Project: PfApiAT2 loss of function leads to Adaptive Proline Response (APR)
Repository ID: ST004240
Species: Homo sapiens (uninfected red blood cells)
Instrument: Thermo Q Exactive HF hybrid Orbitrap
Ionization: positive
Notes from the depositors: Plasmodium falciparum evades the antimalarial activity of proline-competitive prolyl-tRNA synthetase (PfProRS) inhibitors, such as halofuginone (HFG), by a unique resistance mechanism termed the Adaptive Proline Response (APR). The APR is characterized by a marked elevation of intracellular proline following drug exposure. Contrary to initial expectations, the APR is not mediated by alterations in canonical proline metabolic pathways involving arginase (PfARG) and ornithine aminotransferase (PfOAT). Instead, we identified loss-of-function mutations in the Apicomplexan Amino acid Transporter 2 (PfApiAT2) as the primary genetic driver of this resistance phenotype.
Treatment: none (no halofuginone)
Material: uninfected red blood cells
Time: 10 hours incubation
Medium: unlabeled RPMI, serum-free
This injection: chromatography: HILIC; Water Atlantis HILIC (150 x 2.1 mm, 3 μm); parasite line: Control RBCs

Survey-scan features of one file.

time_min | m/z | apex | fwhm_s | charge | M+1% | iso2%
2.06 | 277.237 | 3.1e5 | 2 | - | - | -
2.06 | 157.122 | 3.1e5 | 3 | - | - | -
2.06 | 351.216 | 2.7e5 | 3 | - | - | -
2.06 | 149.096 | 2.7e5 | 5 | - | - | -
2.06 | 279.180 | 2.6e5 | 3 | - | - | -
2.06 | 408.367 | 2.4e5 | 2 | - | - | -
2.06 | 268.226 | 1.9e6 | 2 | 1 | 19 | -
2.06 | 200.201 | 1.9e6 | 2 | 1 | 10 | -
2.06 | 350.305 | 1.6e6 | 3 | 1 | 33 | -
2.06 | 151.148 | 1.5e6 | 2 | - | - | -
2.06 | 368.315 | 1.3e6 | 3 | 1 | 24 | -
2.06 | 437.373 | 1.2e6 | 2 | - | - | -
2.06 | 133.101 | 1.2e6 | 2 | - | - | -
2.06 | 347.159 | 1.2e6 | 2 | 1 | 19 | -
2.06 | 239.200 | 1.1e6 | 2 | 1 | 16 | 17
2.06 | 155.106 | 1.1e6 | 2 | - | - | -
2.06 | 258.206 | 1.1e6 | 2 | 1 | 21 | -
2.06 | 229.193 | 1.1e6 | 2 | - | - | -
2.06 | 115.076 | 1.0e6 | 3 | - | - | -
2.06 | 366.299 | 8.7e5 | 3 | 1 | 23 | -
2.06 | 375.154 | 8.3e5 | 2 | 1 | 29 | -
2.06 | 198.076 | 8.3e5 | 2 | - | - | -
2.06 | 141.091 | 8.2e5 | 3 | - | - | -
2.06 | 137.096 | 8.0e5 | 3 | - | - | -
2.06 | 111.081 | 7.9e5 | 3 | - | - | -
2.06 | 151.111 | 7.8e5 | 2 | - | - | -
2.06 | 221.190 | 7.3e5 | 2 | - | - | -
2.06 | 101.060 | 7.3e5 | 2 | - | - | -
2.06 | 267.159 | 6.8e5 | 5 | - | - | -
2.06 | 482.228 | 6.6e5 | 2 | - | - | -
2.06 | 183.078 | 6.4e5 | 2 | - | - | -
2.06 | 282.204 | 6.0e5 | 2 | - | - | -
2.06 | 209.153 | 6.0e5 | 3 | - | - | -
2.06 | 234.162 | 5.8e5 | 2 | - | - | -
2.06 | 298.273 | 5.5e5 | 2 | - | - | -
2.06 | 494.192 | 5.4e5 | 3 | 1 | 33 | -
2.06 | 125.096 | 5.4e5 | 4 | - | - | -
2.06 | 107.086 | 4.9e5 | 2 | - | - | -
2.06 | 266.172 | 4.8e5 | 3 | - | - | -
2.06 | 111.117 | 4.7e5 | 2 | - | - | -
2.06 | 613.264 | 4.6e5 | 2 | 1 | 54 | -
2.06 | 235.154 | 4.4e5 | 2 | - | - | -
2.06 | 137.132 | 4.3e5 | 2 | - | - | -
2.06 | 139.111 | 4.0e5 | 3 | - | - | -
2.06 | 127.112 | 3.9e5 | 5 | - | - | -
2.06 | 183.174 | 3.9e5 | 2 | - | - | -
2.06 | 99.080 | 3.9e5 | 3 | - | - | -
2.06 | 480.176 | 3.9e5 | 2 | - | - | -
2.06 | 377.134 | 3.8e5 | 2 | - | - | -
2.06 | 317.113 | 3.7e5 | 3 | - | - | -
2.06 | 453.368 | 3.4e5 | 2 | - | - | -
2.06 | 165.091 | 3.4e5 | 6 | - | - | -
2.06 | 673.284 | 3.3e5 | 3 | - | - | -
2.06 | 547.519 | 3.3e5 | 2 | - | - | -
2.06 | 645.290 | 3.2e5 | 2 | - | - | -
2.06 | 251.200 | 3.1e5 | 2 | - | - | -
2.06 | 249.184 | 3.0e5 | 6 | - | - | -
2.06 | 223.133 | 3.0e5 | 5 | - | - | -
2.06 | 279.093 | 3.0e5 | 2 | - | - | -
2.06 | 382.295 | 2.9e5 | 2 | - | - | -
2.06 | 409.341 | 2.9e5 | 2 | - | - | -
2.06 | 235.190 | 2.9e5 | 1 | - | - | -
2.06 | 294.242 | 2.9e5 | 2 | - | - | -
2.06 | 72.043 | 2.8e5 | 1 | - | - | -
2.06 | 407.144 | 2.8e5 | 2 | - | - | -
2.06 | 284.221 | 2.8e5 | 2 | - | - | -
2.06 | 249.148 | 2.7e5 | 5 | - | - | -
2.06 | 405.128 | 2.7e5 | 3 | - | - | -
2.06 | 458.347 | 2.7e5 | 2 | - | - | -
2.06 | 223.169 | 2.6e5 | 3 | - | - | -
2.06 | 452.394 | 2.6e5 | 2 | - | - | -
2.06 | 464.181 | 2.5e5 | 3 | - | - | -
2.06 | 225.196 | 2.5e5 | 4 | - | - | -
2.06 | 512.202 | 2.4e5 | 2 | - | - | -
2.06 | 333.144 | 2.6e6 | 2 | 1 | 21 | -
2.06 | 327.216 | 2.5e6 | 2 | 1 | 20 | -
2.06 | 309.205 | 2.1e6 | 2 | 1 | 21 | -
2.06 | 361.139 | 1.9e6 | 2 | 1 | 22 | -
2.06 | 372.346 | 1.6e6 | 2 | 1 | 27 | -
2.06 | 119.086 | 1.2e6 | 2 | - | - | -
2.06 | 272.221 | 1.1e6 | 2 | - | - | -
2.06 | 240.195 | 1.1e6 | 2 | 1 | 18 | -
2.06 | 381.203 | 9.1e5 | 2 | - | - | -
2.06 | 528.234 | 8.3e5 | 2 | 1 | 37 | -
2.06 | 331.128 | 8.2e5 | 2 | - | - | -
2.06 | 183.138 | 8.1e5 | 2 | - | - | -
2.06 | 190.957 | 7.4e5 | 2 | - | - | -
2.06 | 208.169 | 6.9e5 | 2 | - | - | -
2.06 | 438.377 | 6.9e5 | 2 | - | - | -
2.06 | 391.149 | 6.8e5 | 2 | - | - | -
2.06 | 195.138 | 5.9e5 | 2 | - | - | -
2.06 | 85.065 | 5.4e5 | 2 | - | - | -
2.06 | 154.086 | 5.3e5 | 3 | - | - | -
2.06 | 328.320 | 5.2e5 | 2 | - | - | -
2.06 | 300.289 | 5.1e5 | 2 | - | - | -
2.06 | 105.070 | 5.0e5 | 2 | - | - | -
2.06 | 127.075 | 4.8e5 | 2 | - | - | -
2.06 | 407.180 | 4.1e5 | 2 | - | - | -
2.06 | 311.221 | 4.1e5 | 2 | - | - | -
2.06 | 450.201 | 4.0e5 | 2 | - | - | -
2.06 | 373.138 | 3.9e5 | 2 | - | - | -
2.06 | 384.310 | 3.9e5 | 2 | - | - | -
2.06 | 672.409 | 3.8e5 | 2 | - | - | -
2.06 | 283.107 | 3.8e5 | 2 | - | - | -
2.06 | 389.134 | 3.7e5 | 5 | - | - | -
2.06 | 203.179 | 3.6e5 | 2 | - | - | -
2.06 | 283.153 | 3.4e5 | 5 | - | - | -
2.06 | 628.383 | 3.3e5 | 1 | - | - | -
2.06 | 386.325 | 3.3e5 | 1 | - | - | -
2.06 | 295.226 | 3.2e5 | 3 | - | - | -
2.06 | 345.182 | 3.2e5 | 2 | - | - | -
2.06 | 377.170 | 3.0e5 | 2 | - | - | -
2.06 | 423.357 | 3.0e5 | 1 | - | - | -
2.06 | 113.096 | 3.0e5 | 3 | - | - | -
2.06 | 364.283 | 2.9e5 | 2 | - | - | -
2.06 | 93.070 | 2.5e5 | 3 | - | - | -
2.07 | 161.132 | 2.5e6 | 2 | 1 | 14 | 61
2.07 | 345.226 | 2.5e6 | 2 | 1 | 18 | -
2.07 | 95.086 | 2.3e6 | 2 | - | - | -
2.07 | 229.180 | 1.9e6 | 2 | 1 | 15 | -
2.07 | 149.931 | 1.6e6 | 2 | - | - | -
2.07 | 488.358 | 1.5e6 | 2 | 1 | 28 | -
2.07 | 147.931 | 1.4e6 | 2 | - | - | -
2.07 | 444.331 | 1.4e6 | 2 | 1 | 29 | -
2.07 | 181.158 | 1.4e6 | 2 | 1 | 14 | -
2.07 | 81.070 | 1.4e6 | 2 | - | - | -
2.07 | 532.384 | 1.3e6 | 2 | 1 | 32 | -
2.07 | 186.149 | 1.3e6 | 2 | - | - | -
2.07 | 181.026 | 1.3e6 | 2 | - | - | -
2.07 | 212.165 | 1.2e6 | 2 | - | - | -
2.07 | 198.149 | 1.2e6 | 2 | 1 | 14 | -
2.07 | 121.101 | 1.2e6 | 2 | - | - | -
2.07 | 129.091 | 1.1e6 | 2 | - | - | -
2.07 | 212.092 | 1.0e6 | 4 | - | - | -
2.07 | 188.957 | 9.9e5 | 2 | - | - | -
2.07 | 245.138 | 9.5e5 | 2 | - | - | -
2.07 | 135.117 | 8.7e5 | 2 | - | - | -
2.07 | 424.362 | 8.5e5 | 2 | - | - | -
2.07 | 163.148 | 8.3e5 | 2 | - | - | -
2.07 | 97.101 | 8.0e5 | 2 | - | - | -
2.07 | 496.207 | 7.6e5 | 2 | 1 | 36 | -
2.07 | 347.242 | 7.4e5 | 2 | - | - | -
2.07 | 123.117 | 7.2e5 | 3 | - | - | -
2.07 | 169.122 | 6.9e5 | 2 | - | - | -
2.07 | 167.106 | 6.9e5 | 5 | - | - | -
2.07 | 165.164 | 6.7e5 | 2 | - | - | -
2.07 | 83.085 | 6.5e5 | 2 | - | - | -
2.07 | 245.174 | 6.3e5 | 2 | - | - | -
2.07 | 149.132 | 6.2e5 | 2 | - | - | -
2.07 | 362.253 | 6.1e5 | 2 | - | - | -
2.07 | 227.127 | 6.0e5 | 5 | - | - | -
2.07 | 109.065 | 5.8e5 | 3 | - | - | -
2.07 | 296.258 | 5.7e5 | 2 | - | - | -
2.07 | 468.389 | 4.9e5 | 2 | 1 | 48 | -
2.07 | 329.231 | 4.8e5 | 2 | - | - | -
2.07 | 319.128 | 4.7e5 | 2 | - | - | -
2.07 | 224.164 | 4.6e5 | 2 | - | - | -
2.07 | 230.174 | 4.3e5 | 2 | - | - | -
2.07 | 237.148 | 4.0e5 | 4 | - | - | -
2.07 | 482.404 | 3.9e5 | 2 | - | - | -
2.07 | 502.373 | 3.8e5 | 2 | - | - | -
2.07 | 266.211 | 3.7e5 | 2 | - | - | -
2.07 | 172.169 | 3.5e5 | 2 | - | - | -
2.07 | 153.054 | 3.4e5 | 2 | - | - | -
2.07 | 217.107 | 3.4e5 | 10 | - | - | -
2.07 | 325.200 | 3.4e5 | 4 | - | - | -
2.07 | 107.070 | 3.4e5 | 37 | - | - | -
2.07 | 293.210 | 3.4e5 | 3 | - | - | -
2.07 | 172.133 | 3.3e5 | 3 | - | - | -
2.07 | 225.185 | 3.3e5 | 2 | - | - | -
2.07 | 194.081 | 3.2e5 | 1 | - | - | -
2.07 | 227.164 | 3.1e5 | 3 | - | - | -
2.07 | 302.102 | 3.1e5 | 2 | - | - | -
2.07 | 512.415 | 2.9e5 | 2 | - | - | -
2.07 | 313.237 | 2.9e5 | 3 | - | - | -
2.07 | 359.123 | 2.8e5 | 2 | - | - | -
2.07 | 258.097 | 2.8e5 | 3 | - | - | -
2.07 | 282.242 | 2.8e5 | 2 | - | - | -
2.07 | 235.169 | 2.7e5 | 9 | - | - | -
2.07 | 289.248 | 2.7e5 | 2 | - | - | -
2.07 | 508.456 | 2.6e5 | 2 | - | - | -
2.07 | 177.127 | 2.6e5 | 6 | - | - | -
2.07 | 191.143 | 2.6e5 | 2 | - | - | -
2.07 | 170.117 | 2.6e5 | 4 | - | - | -
2.07 | 363.192 | 2.4e5 | 2 | - | - | -
2.07 | 283.144 | 2.4e5 | 3 | - | - | -
2.07 | 227.212 | 1.8e6 | 2 | - | - | -
2.07 | 215.164 | 1.2e6 | 2 | - | - | -
2.07 | 207.159 | 9.9e5 | 3 | - | - | -
2.07 | 147.116 | 9.9e5 | 2 | - | - | -
2.07 | 118.065 | 9.9e5 | 13 | - | - | -
2.07 | 199.169 | 8.4e5 | 2 | 1 | 19 | 63
2.07 | 576.410 | 7.4e5 | 2 | 1 | 38 | -
2.07 | 251.164 | 6.5e5 | 4 | - | - | -
2.07 | 97.065 | 6.1e5 | 6 | - | - | -
2.07 | 238.216 | 5.8e5 | 2 | - | - | -
2.07 | 180.174 | 5.7e5 | 2 | - | - | -
2.07 | 165.127 | 5.4e5 | 2 | - | - | -
2.07 | 700.571 | 4.8e5 | 2 | 1 | 54 | -
2.07 | 153.091 | 4.7e5 | 6 | - | - | -
2.07 | 270.242 | 4.3e5 | 2 | - | - | -
2.07 | 207.138 | 3.8e5 | 3 | - | - | -
2.07 | 237.185 | 3.2e5 | 3 | - | - | -
2.07 | 383.200 | 2.9e5 | 2 | - | - | -
2.07 | 252.195 | 2.9e5 | 2 | - | - | -
2.07 | 682.560 | 2.8e5 | 1 | - | - | -
2.07 | 390.284 | 2.8e5 | 2 | - | - | -
2.07 | 716.435 | 2.6e5 | 2 | - | - | -
2.07 | 143.106 | 2.5e5 | 3 | - | - | -
2.07 | 194.154 | 2.5e5 | 6 | - | - | -
2.08 | 577.518 | 1.1e6 | 3 | 1 | 39 | -
2.08 | 575.502 | 1.1e6 | 2 | 1 | 34 | -
2.08 | 210.185 | 9.2e5 | 2 | - | - | -
2.08 | 603.534 | 6.1e5 | 2 | 1 | 44 | -
2.08 | 550.628 | 5.1e5 | 3 | 1 | 40 | -
2.08 | 599.503 | 4.6e5 | 1 | - | - | -
2.08 | 627.533 | 3.2e5 | 2 | - | - | -
2.08 | 73.065 | 3.0e5 | 5 | - | - | -
2.08 | 229.143 | 2.6e5 | 5 | - | - | -
2.08 | 601.518 | 2.6e5 | 2 | - | - | -
2.08 | 230.102 | 2.5e5 | 3 | - | - | -
2.08 | 89.060 | 2.5e5 | 8 | - | - | -
2.08 | 186.212 | 3.3e5 | 1 | - | - | -
2.08 | 131.162 | 2.5e5 | 8 | - | - | -
2.09 | 284.331 | 1.3e6 | 9 | - | - | -
2.09 | 718.536 | 3.2e5 | 2 | 1 | 50 | -
2.09 | 720.551 | 2.5e5 | 3 | 1 | 70 | -
2.09 | 520.508 | 2.5e5 | 3 | 1 | 48 | -
2.09 | 370.354 | 5.4e5 | 4 | - | - | -
2.09 | 675.674 | 5.0e5 | 1 | 1 | 63 | -
2.09 | 104.107 | 3.9e5 | 3 | - | - | -
2.10 | 130.159 | 2.1e6 | 9 | - | - | -
2.10 | 760.582 | 8.9e5 | 1 | 1 | 42 | -
2.10 | 83.060 | 3.2e5 | 7 | - | - | -
2.10 | 230.140 | 1.3e6 | 12 | 1 | 14 | -
2.10 | 124.087 | 2.5e6 | 1 | - | - | -
2.11 | 214.081 | 2.7e5 | 9 | - | - | -
2.12 | 214.100 | 2.5e5 | 5 | - | - | -
2.13 | 147.076 | 2.9e5 | 14 | - | - | -
2.14 | 160.022 | 2.7e5 | 10 | - | - | -
2.16 | 166.097 | 2.8e5 | 16 | - | - | -
2.16 | 214.079 | 2.6e5 | 11 | - | - | -
2.17 | 74.096 | 2.4e6 | 2 | - | - | -
2.17 | 122.081 | 2.8e5 | 9 | - | - | -
2.17 | 114.030 | 2.5e5 | 4 | - | - | -
2.17 | 363.237 | 5.0e5 | 11 | 1 | 26 | -
2.17 | 338.049 | 3.8e5 | 10 | - | - | -
2.17 | 165.087 | 3.2e5 | 9 | - | - | -
2.17 | 128.046 | 2.6e5 | 7 | - | - | -
2.18 | 285.334 | 2.8e5 | 12 | - | - | -
2.18 | 140.070 | 2.7e5 | 9 | - | - | -
2.19 | 232.075 | 5.0e5 | 8 | - | - | -
2.19 | 80.948 | 3.5e5 | 8 | - | - | -
2.19 | 187.218 | 3.2e5 | 6 | - | - | -
2.19 | 340.046 | 3.2e5 | 9 | - | - | -
2.19 | 114.030 | 2.9e5 | 6 | - | - | -
2.19 | 444.056 | 2.7e5 | 7 | - | - | -
2.20 | 446.053 | 2.6e5 | 12 | - | - | -
2.23 | 265.003 | 9.8e5 | 37 | - | - | -
2.23 | 80.948 | 3.4e5 | 8 | - | - | -
2.24 | 616.175 | 4.4e5 | 5 | 1 | 45 | -
2.25 | 102.128 | 1.3e6 | 20 | - | - | -
2.27 | 75.100 | 2.7e5 | 21 | - | - | -
2.30 | 208.060 | 3.4e5 | 17 | - | - | -
2.30 | 123.081 | 3.9e5 | 8 | - | - | -
2.32 | 123.081 | 3.8e5 | 2 | - | - | -
2.32 | 383.399 | 2.8e5 | 10 | 1 | 29 | -
2.34 | 532.355 | 6.9e5 | 9 | 1 | 34 | 8
2.34 | 487.297 | 6.7e5 | 11 | 1 | 33 | -
2.34 | 504.323 | 1.3e6 | 11 | - | - | -
2.34 | 296.045 | 4.1e5 | 17 | - | - | -
2.36 | 505.327 | 4.1e5 | 12 | 1 | 19 | -
2.37 | 336.325 | 4.1e5 | 13 | - | - | -
2.38 | 315.133 | 8.7e5 | 15 | 1 | 21 | -
2.38 | 125.090 | 4.2e5 | 36 | - | - | -
2.38 | 354.336 | 2.8e5 | 10 | - | - | -
2.40 | 250.987 | 2.7e6 | 37 | - | - | -
2.40 | 256.227 | 1.0e6 | 9 | 1 | 16 | -
2.40 | 273.253 | 9.5e5 | 7 | 1 | 16 | -
2.40 | 109.101 | 5.7e5 | 12 | 1 | 10 | -
2.40 | 123.081 | 4.9e5 | 15 | - | - | -
2.40 | 95.086 | 4.8e5 | 7 | - | - | -
2.40 | 100.076 | 3.3e5 | 46 | - | - | -
2.40 | 331.128 | 2.6e5 | 14 | - | - | -
2.40 | 244.081 | 5.7e5 | 12 | 1 | 13 | -
2.41 | 229.180 | 3.0e5 | 9 | 1 | 17 | -
2.41 | 175.148 | 1.5e6 | 8 | 1 | 15 | -
2.41 | 250.177 | 7.5e5 | 6 | - | - | -
2.41 | 194.162 | 4.5e5 | 8 | - | - | -
2.41 | 352.320 | 2.7e5 | 13 | 1 | 26 | -
2.41 | 151.148 | 2.5e5 | 8 | - | - | -
2.42 | 197.153 | 9.1e5 | 9 | - | - | -
2.42 | 227.183 | 9.1e5 | 6 | - | - | -
2.42 | 289.248 | 3.3e5 | 6 | 1 | 20 | -
2.42 | 215.164 | 2.8e5 | 8 | - | - | -
2.43 | 179.143 | 8.0e5 | 8 | - | - | -
2.43 | 161.132 | 4.7e5 | 8 | - | - | -
2.43 | 207.159 | 5.9e5 | 10 | - | - | -
2.44 | 200.164 | 1.4e6 | 9 | 1 | 13 | -
2.44 | 183.138 | 2.8e5 | 8 | - | - | -
2.44 | 232.075 | 2.5e5 | 11 | - | - | -
2.45 | 301.118 | 2.4e6 | 14 | 1 | 17 | -
2.45 | 333.144 | 1.0e6 | 13 | - | - | -
2.46 | 242.211 | 9.4e5 | 12 | - | - | -
2.49 | 186.149 | 4.6e5 | 10 | 1 | 16 | -
2.49 | 362.142 | 3.0e5 | 18 | - | - | -
2.50 | 198.149 | 3.9e5 | 10 | - | - | -
2.51 | 570.171 | 2.7e5 | 9 | - | - | -
2.52 | 212.092 | 5.0e5 | 14 | - | - | -
2.52 | 186.218 | 4.5e5 | 2 | - | - | -
2.53 | 130.159 | 8.1e5 | 2 | - | - | -
2.53 | 144.982 | 3.0e5 | 1 | - | - | -
2.55 | 172.133 | 4.1e5 | 16 | - | - | -
2.55 | 169.086 | 3.4e5 | 24 | - | - | -
2.56 | 174.051 | 1.3e6 | 17 | - | - | -
2.56 | 361.139 | 1.3e6 | 18 | - | - | -
2.56 | 186.213 | 2.5e5 | 11 | - | - | -
2.56 | 217.056 | 8.3e5 | 17 | 1 | 10 | -
2.56 | 683.194 | 6.4e5 | 9 | 1 | 41 | 37
2.57 | 630.191 | 1.8e6 | 8 | 1 | 36 | 10
2.57 | 294.140 | 2.9e5 | 17 | - | - | -
2.57 | 666.166 | 2.5e5 | 9 | - | - | -
2.58 | 130.159 | 8.5e5 | 5 | - | - | -
2.59 | 200.092 | 2.9e5 | 14 | - | - | -
2.63 | 212.164 | 7.3e5 | 22 | - | - | -
2.63 | 217.199 | 6.3e5 | 12 | - | - | -
2.63 | 181.159 | 4.9e5 | 13 | - | - | -
2.63 | 199.169 | 3.8e5 | 13 | 1 | 15 | -
2.65 | 114.030 | 2.9e5 | 13 | - | - | -
2.65 | 319.128 | 2.6e5 | 14 | - | - | -
2.65 | 302.102 | 2.4e5 | 14 | - | - | -
2.66 | 251.185 | 4.7e5 | 13 | - | - | -
2.67 | 199.060 | 3.1e5 | 11 | 1 | 13 | -
2.67 | 163.148 | 2.7e5 | 12 | - | - | -
2.67 | 186.215 | 2.5e5 | 3 | - | - | -
2.68 | 108.081 | 7.5e5 | 18 | - | - | -
2.68 | 130.159 | 7.6e5 | 4 | - | - | -
2.71 | 666.131 | 4.0e5 | 3 | - | - | -
2.72 | 697.209 | 2.4e6 | 5 | 1 | 45 | 34
2.72 | 74.463 | 3.7e5 | 2 | - | - | -
2.73 | 616.228 | 3.1e5 | 3 | - | - | -
2.73 | 616.216 | 2.5e5 | 2 | 1 | 46 | -
2.74 | 74.351 | 4.7e5 | 1 | - | - | -
2.76 | 74.463 | 5.2e5 | 2 | - | - | -
2.76 | 72.460 | 3.9e5 | 3 | - | - | -
2.78 | 369.351 | 3.2e5 | 8 | - | - | -
2.78 | 74.351 | 5.2e5 | 3 | - | - | -
2.78 | 690.106 | 3.3e5 | 2 | 1 | 44 | 49
2.79 | 650.157 | 6.5e5 | 19 | - | - | -
2.80 | 651.143 | 1.9e6 | 13 | - | - | -
2.80 | 74.351 | 5.8e5 | 2 | - | - | -
2.81 | 74.352 | 1.7e6 | 6 | - | - | -
2.81 | 74.463 | 6.0e5 | 3 | - | - | -
2.81 | 72.460 | 4.6e5 | 10 | - | - | -
2.81 | 74.574 | 4.6e5 | 14 | - | - | -
2.81 | 658.205 | 2.7e5 | 12 | 1 | 27 | -
2.81 | 154.042 | 2.5e5 | 17 | - | - | -
2.81 | 74.096 | 1.0e6 | 4 | - | - | -
2.83 | 657.202 | 5.1e5 | 12 | - | - | -
2.83 | 667.183 | 2.2e6 | 20 | 1 | 38 | -
2.83 | 74.352 | 1.6e6 | 6 | - | - | -
2.83 | 673.181 | 9.5e5 | 20 | - | - | -
2.83 | 616.134 | 6.9e5 | 13 | - | - | -
2.83 | 617.126 | 2.7e5 | 14 | - | - | -
2.84 | 74.463 | 5.9e5 | 3 | - | - | -
2.86 | 665.168 | 3.6e5 | 11 | - | - | -
2.88 | 74.096 | 9.0e5 | 2 | - | - | -
2.90 | 74.463 | 5.1e5 | 1 | - | - | -
2.90 | 74.351 | 5.0e5 | 5 | - | - | -
2.91 | 684.141 | 3.0e5 | 11 | 1 | 38 | -
2.92 | 611.248 | 2.8e5 | 13 | - | - | -
2.94 | 74.352 | 1.4e6 | 2 | - | - | -
2.94 | 668.146 | 1.2e6 | 24 | - | - | -
2.94 | 670.148 | 2.8e5 | 17 | - | - | -
2.95 | 669.155 | 7.2e5 | 14 | - | - | -
2.96 | 118.065 | 6.2e5 | 30 | - | - | -
2.96 | 72.460 | 3.5e5 | 9 | - | - | -
2.97 | 632.170 | 1.9e6 | 26 | 1 | 44 | -
2.99 | 674.133 | 8.7e5 | 15 | - | - | -
2.99 | 616.228 | 3.2e5 | 11 | - | - | -
3.00 | 675.136 | 3.4e5 | 15 | - | - | -
3.00 | 185.115 | 2.8e5 | 1 | - | - | -
3.01 | 686.176 | 2.8e5 | 15 | - | - | -
3.02 | 676.131 | 2.9e5 | 13 | - | - | -
3.02 | 631.161 | 2.8e5 | 23 | - | - | -
3.02 | 74.096 | 1.4e6 | 3 | - | - | -
3.02 | 648.145 | 3.6e5 | 9 | - | - | -
3.03 | 667.139 | 9.3e5 | 28 | - | - | -
3.03 | 102.128 | 4.6e5 | 6 | - | - | -
3.03 | 700.209 | 4.3e5 | 15 | - | - | -
3.03 | 649.149 | 2.6e5 | 11 | - | - | -
3.05 | 108.081 | 7.0e5 | 11 | - | - | -
3.09 | 74.352 | 6.5e5 | 1 | - | - | -
3.10 | 159.030 | 2.4e5 | 13 | - | - | -
3.10 | 108.081 | 7.7e5 | 3 | - | - | -
3.11 | 130.159 | 7.8e5 | 11 | - | - | -
3.12 | 108.081 | 8.0e5 | 1 | - | - | -
3.12 | 334.302 | 2.8e5 | 2 | - | - | -
3.13 | 666.131 | 6.8e5 | 22 | - | - | -
3.15 | 217.056 | 1.4e6 | 12 | 1 | 8 | -
